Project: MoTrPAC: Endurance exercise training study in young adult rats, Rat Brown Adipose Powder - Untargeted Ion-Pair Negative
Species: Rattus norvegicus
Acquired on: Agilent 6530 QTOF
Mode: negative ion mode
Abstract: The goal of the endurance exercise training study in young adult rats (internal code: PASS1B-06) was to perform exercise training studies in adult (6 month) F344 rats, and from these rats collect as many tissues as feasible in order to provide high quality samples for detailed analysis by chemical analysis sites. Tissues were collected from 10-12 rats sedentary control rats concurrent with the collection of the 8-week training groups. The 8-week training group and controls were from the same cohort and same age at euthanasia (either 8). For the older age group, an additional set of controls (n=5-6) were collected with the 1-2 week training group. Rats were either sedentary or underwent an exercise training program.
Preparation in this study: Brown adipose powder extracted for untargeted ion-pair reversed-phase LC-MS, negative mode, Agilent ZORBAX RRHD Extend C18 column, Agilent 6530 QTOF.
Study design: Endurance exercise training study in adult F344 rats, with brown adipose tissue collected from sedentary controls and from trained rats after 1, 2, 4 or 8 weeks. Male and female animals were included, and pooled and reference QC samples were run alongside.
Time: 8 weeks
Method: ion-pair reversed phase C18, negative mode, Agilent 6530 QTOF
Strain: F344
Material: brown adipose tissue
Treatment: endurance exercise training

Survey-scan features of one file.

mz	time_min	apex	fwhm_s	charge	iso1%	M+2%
586.034	13.31	2.2e3	9	-	-	-
893.065	13.31	2.2e3	30	-	-	-
650.035	13.31	2.2e3	18	-	-	-
525.016	13.32	2.8e3	23	-	-	-
596.027	13.32	2.7e3	36	-	-	-
652.041	13.32	2.5e3	16	-	-	-
620.040	13.32	2.3e3	8	-	-	-
857.044	13.32	2.3e3	20	-	-	-
601.027	13.34	5.6e3	52	1	46	71
645.030	13.34	5.2e3	56	-	-	-
613.028	13.34	5.0e3	58	-	-	-
647.030	13.34	4.4e3	11	-	-	-
611.032	13.34	4.3e3	27	-	-	-
565.024	13.34	4.0e3	27	1	49	-
591.036	13.34	3.7e3	53	-	-	-
634.038	13.34	3.0e3	26	-	-	-
503.016	13.34	2.9e3	65	-	-	-
521.020	13.34	2.9e3	21	-	-	-
853.046	13.34	2.7e3	21	-	-	-
616.036	13.34	2.7e3	27	-	-	-
564.031	13.34	2.6e3	18	-	-	-
606.036	13.34	2.4e3	7	-	-	-
648.043	13.34	2.4e3	12	-	-	-
592.034	13.34	2.4e3	51	-	-	-
850.061	13.34	2.1e3	20	-	-	-
784.049	13.34	2.0e3	20	-	-	-
597.028	13.36	4.8e3	51	1	56	92
649.026	13.36	4.7e3	56	-	-	-
561.029	13.36	4.7e3	25	1	47	-
643.037	13.36	4.4e3	27	-	-	-
533.017	13.36	4.1e3	31	-	-	-
589.031	13.36	3.9e3	54	-	-	-
557.028	13.36	3.4e3	17	-	-	-
875.063	13.36	2.8e3	32	-	-	-
457.007	13.36	2.7e3	32	-	-	-
845.054	13.36	2.7e3	35	-	-	-
451.003	13.36	2.6e3	15	-	-	-
459.002	13.36	2.5e3	14	-	-	-
467.012	13.36	2.4e3	26	-	-	-
919.050	13.36	2.2e3	43	-	-	-
445.008	13.36	2.1e3	18	-	-	-
790.047	13.36	2.1e3	16	-	-	-
899.058	13.36	2.1e3	42	-	-	-
508.251	13.37	5.8e3	5	-	-	-
537.021	13.37	4.8e3	53	-	-	-
805.048	13.37	4.4e3	50	-	-	-
657.038	13.37	4.3e3	24	-	-	-
635.035	13.37	4.0e3	33	-	-	-
530.233	13.37	3.9e3	5	-	-	-
541.015	13.37	3.5e3	22	-	-	-
869.059	13.37	3.4e3	44	-	-	-
879.057	13.37	2.8e3	41	1	41	-
493.020	13.37	2.7e3	11	-	-	-
700.189	13.37	2.6e3	4	-	-	-
161.914	13.37	2.6e3	40	-	-	-
785.162	13.37	2.1e3	4	-	-	-
633.031	13.39	5.7e3	25	-	-	-
587.023	13.39	5.6e3	48	1	42	-
669.035	13.39	4.6e3	28	-	-	-
577.018	13.39	4.3e3	30	-	-	-
607.035	13.39	4.0e3	22	-	-	-
801.051	13.39	4.0e3	11	-	-	-
605.031	13.39	3.8e3	7	-	-	-
841.050	13.39	3.4e3	48	-	-	-
491.005	13.39	3.1e3	30	-	-	-
744.044	13.39	2.1e3	18	-	-	-
239.165	13.39	2.1e3	4	-	-	-
579.029	13.41	5.3e3	47	1	46	92
617.032	13.41	4.3e3	35	-	-	-
595.028	13.41	4.2e3	69	-	-	-
543.026	13.41	4.0e3	28	-	-	-
865.059	13.41	3.2e3	43	-	-	-
636.037	13.41	2.8e3	16	-	-	-
720.045	13.41	2.8e3	29	-	-	-
857.055	13.41	2.7e3	11	-	-	-
758.042	13.41	2.3e3	9	-	-	-
746.034	13.41	2.3e3	15	-	-	-
619.025	13.42	6.1e3	46	-	-	-
655.036	13.42	4.4e3	24	-	-	-
639.029	13.42	4.3e3	42	-	-	-
823.047	13.42	4.2e3	43	-	-	-
837.051	13.42	3.9e3	30	-	-	-
815.051	13.42	3.8e3	42	-	-	-
851.056	13.42	3.0e3	29	-	-	-
644.040	13.42	2.8e3	33	-	-	-
883.051	13.42	2.6e3	25	-	-	-
796.047	13.42	2.5e3	17	-	-	-
469.010	13.42	2.2e3	13	-	-	-
901.062	13.42	2.2e3	25	-	-	-
423.006	13.42	2.1e3	17	-	-	-
604.043	13.42	2.1e3	13	-	-	-
449.150	13.44	5.6e3	5	-	-	-
555.017	13.44	4.6e3	40	-	-	-
785.047	13.44	4.3e3	47	-	-	-
614.029	13.44	3.1e3	50	-	-	-
881.057	13.44	2.9e3	33	-	-	-
499.013	13.44	2.7e3	17	-	-	-
582.026	13.44	2.7e3	36	-	-	-
887.057	13.44	2.1e3	51	-	-	-
1029.575	13.46	1.1e4	4	1	60	-
